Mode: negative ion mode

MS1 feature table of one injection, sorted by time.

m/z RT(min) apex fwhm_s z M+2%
123.902 13.00 6.1e0 2 - -
486.288 13.02 2.0e1 5 - -
136.888 13.02 1.9e1 5 - -
163.865 13.02 8.1e0 3 - -
128.934 13.02 8.1e0 3 - -
113.927 13.03 1.0e1 4 - -
197.810 13.04 2.3e1 11 - -
160.841 13.04 1.7e1 5 - -
118.909 13.04 1.2e1 3 - -
117.928 13.05 3.2e1 7 - -
178.863 13.05 1.3e1 5 - -
103.920 13.05 7.1e0 5 - -
127.935 13.05 4.1e0 3 - -
195.814 13.06 1.3e1 3 - -
112.985 13.06 1.0e1 8 - -
144.925 13.06 9.8e0 5 - -
135.896 13.06 7.2e0 6 - -
326.771 13.06 3.0e0 5 - -
206.971 13.07 1.3e1 4 - -
421.216 13.07 5.1e0 4 - -
173.870 13.09 4.1e0 3 - -
117.924 13.10 3.0e1 3 - -
405.274 13.10 2.5e1 4 - -
125.931 13.10 2.0e1 8 - -
274.783 13.10 6.1e0 4 - -
180.861 13.10 5.6e0 6 - -
311.173 13.11 4.0e1 12 - -
309.172 13.11 1.7e1 10 - -
114.935 13.12 1.6e1 6 - -
114.937 13.12 1.4e1 5 - -
128.933 13.12 8.1e0 2 - -
142.946 13.12 6.1e0 8 - -
144.921 13.13 1.9e1 12 - -
200.852 13.13 1.5e1 6 - -
353.203 13.14 8.1e0 3 - -
170.836 13.15 2.7e1 12 - -
486.289 13.15 2.2e1 6 - -
127.871 13.15 1.2e1 4 - -
815.514 13.16 1.6e1 6 - -
183.016 13.16 8.1e0 6 - -
102.945 13.17 1.8e1 4 - -
118.931 13.17 1.2e1 9 - -
101.928 13.17 9.9e0 5 - -
128.928 13.17 8.1e0 3 - -
178.833 13.17 4.1e0 6 - -
316.875 13.18 3.0e0 4 - -
100.936 13.18 4.1e1 3 - -
216.856 13.19 1.5e1 3 - -
210.827 13.19 8.1e0 2 - -
189.855 13.19 6.2e0 7 - -
207.832 13.19 6.1e0 5 - -
406.269 13.19 5.1e0 5 - -
199.854 13.20 2.6e1 4 - -
137.007 13.20 2.2e1 5 - -
270.859 13.21 8.1e0 4 - -
183.862 13.21 6.1e0 4 - -
263.167 13.23 2.6e1 7 - -
325.183 13.23 1.8e1 11 - -
125.874 13.23 1.2e1 8 - -
123.902 13.24 5.2e0 8 - -
162.839 13.25 1.0e1 9 - -
162.981 13.25 9.7e0 7 - -
117.929 13.26 3.7e1 10 - -
127.875 13.26 7.1e0 5 - -
263.160 13.28 2.2e1 4 - -
144.927 13.28 9.9e0 5 - -
189.859 13.28 6.1e0 5 - -
172.834 13.29 3.0e1 14 - -
815.515 13.29 1.2e1 4 - -
113.923 13.29 8.1e0 4 - -
815.495 13.30 1.8e1 5 - -
274.791 13.30 5.1e0 4 - -
134.892 13.32 3.8e1 6 - -
486.291 13.32 1.9e1 7 - -
135.899 13.32 7.1e0 2 - -
161.861 13.34 8.1e0 6 - -
518.964 13.34 7.1e0 12 - -
136.894 13.34 2.2e1 5 - -
160.846 13.34 1.2e1 17 - -
163.867 13.34 5.1e0 4 - -
117.927 13.36 3.3e1 4 - -
187.853 13.36 6.1e0 3 - -
199.852 13.38 2.1e1 3 - -
118.930 13.38 1.0e1 6 - -
172.869 13.38 9.6e0 3 - -
113.926 13.39 1.2e1 6 - -
118.899 13.39 5.9e0 4 - -
748.598 13.39 4.1e0 4 - -
125.869 13.40 8.1e0 5 - -
170.834 13.41 3.2e1 16 - -
176.856 13.41 9.1e0 3 - -
136.891 13.42 1.4e1 7 - -
421.241 13.42 7.1e0 4 - -
117.930 13.45 3.1e1 5 - -
405.267 13.45 2.8e1 3 - -
113.926 13.45 9.1e0 7 - -
178.865 13.45 8.8e0 6 - -
163.871 13.45 8.7e0 4 - -
114.937 13.46 1.5e1 6 - -
180.861 13.46 9.1e0 4 - -
405.273 13.48 2.5e1 7 - -
200.855 13.49 1.5e1 3 - -
353.205 13.49 9.1e0 5 - -
162.931 13.49 4.1e0 4 - -
201.857 13.50 7.1e0 6 - -
189.855 13.50 1.0e1 5 - -
183.021 13.50 8.7e0 3 - -
155.867 13.50 6.1e0 4 - -
161.865 13.51 1.1e1 4 - -
172.831 13.52 3.0e1 9 - -
136.893 13.52 2.6e1 2 - -
127.871 13.52 1.2e1 4 - -
157.870 13.52 6.3e0 4 - -
273.792 13.52 4.1e0 4 - -
741.482 13.53 1.0e1 8 - -
172.868 13.54 1.0e1 4 - -
153.873 13.54 6.6e0 4 - -
341.714 13.54 6.1e0 3 - -
112.988 13.55 1.1e1 3 - -
197.816 13.56 1.9e1 5 - -
429.814 13.56 7.1e0 5 - -
145.928 13.56 6.1e0 4 - -
368.983 13.56 6.1e0 4 - -
199.851 13.56 2.3e1 4 - -
200.858 13.57 1.7e1 8 - -
162.844 13.57 1.0e1 4 - -
713.193 13.58 1.0e1 5 - -
142.940 13.59 5.1e0 5 - -
113.937 13.60 7.1e0 3 - -
134.991 13.60 4.1e0 4 - -
123.900 13.61 9.1e0 4 - -
195.814 13.61 9.6e0 6 - -
145.924 13.61 5.1e0 3 - -
477.187 13.61 3.0e0 3 - -
114.933 13.62 1.4e1 5 - -
132.919 13.63 4.7e0 4 - -
102.938 13.64 2.0e1 7 - -
118.907 13.64 1.5e1 4 - -
816.494 13.64 1.1e1 4 - -
168.835 13.65 1.7e1 6 - -
325.194 13.65 1.6e1 3 - -
135.896 13.65 9.3e0 5 - -
199.857 13.67 2.4e1 4 - -
144.921 13.67 1.7e1 3 - -
197.850 13.67 6.9e0 7 - -
178.977 13.67 4.1e0 5 - -
197.809 13.67 1.2e1 4 - -
713.179 13.67 8.1e0 4 - -
162.988 13.67 4.1e0 4 - -
114.935 13.69 1.8e1 3 - -
486.285 13.70 1.6e1 8 - -
737.401 13.70 9.1e0 7 - -
155.869 13.70 6.1e0 3 - -
126.934 13.70 4.1e0 4 - -
170.835 13.71 2.5e1 8 - -
405.270 13.71 2.0e1 3 - -
178.863 13.71 9.1e0 7 - -
272.777 13.71 8.1e0 4 - -
741.497 13.72 1.2e1 4 - -
164.846 13.72 5.3e0 4 - -
123.905 13.72 5.1e0 4 - -
344.848 13.72 5.1e0 4 - -
197.811 13.72 1.3e1 6 - -
234.817 13.72 1.0e1 3 - -
118.928 13.73 1.5e1 4 - -
206.975 13.73 5.9e0 3 - -
153.872 13.74 7.5e0 5 - -
199.853 13.75 3.1e1 14 - -
144.924 13.75 1.8e1 6 - -
120.900 13.75 5.1e0 5 - -
112.989 13.76 1.3e1 4 - -
199.806 13.76 9.6e0 4 - -
274.784 13.76 6.1e0 3 - -
881.495 13.76 5.1e0 5 - -
172.838 13.77 3.0e1 4 - -
117.928 13.78 3.6e1 17 - -
125.870 13.78 6.5e0 3 - -
263.170 13.78 6.1e0 5 - -
168.838 13.78 1.8e1 7 - -
353.194 13.78 1.1e1 4 - -
180.867 13.78 9.1e0 4 - -
174.864 13.79 2.3e1 10 - -
136.893 13.79 2.3e1 8 - -
135.904 13.79 8.1e0 6 - -
719.575 13.79 3.7e0 5 - -
197.805 13.80 1.3e1 5 - -
195.811 13.80 6.1e0 3 - -
293.180 13.83 1.4e1 9 - -
112.986 13.83 1.3e1 6 - -
181.866 13.83 3.0e0 6 - -
118.928 13.83 1.2e1 5 - -
118.905 13.83 9.1e0 4 - -
815.482 13.84 2.3e1 7 - -
114.935 13.84 2.0e1 5 - -
339.196 13.84 9.1e0 6 - -
381.235 13.85 5.1e0 4 - -
284.796 13.85 4.1e0 4 - -
172.836 13.86 2.0e1 4 - -
127.873 13.86 7.1e0 4 - -
176.866 13.86 6.1e0 5 - -
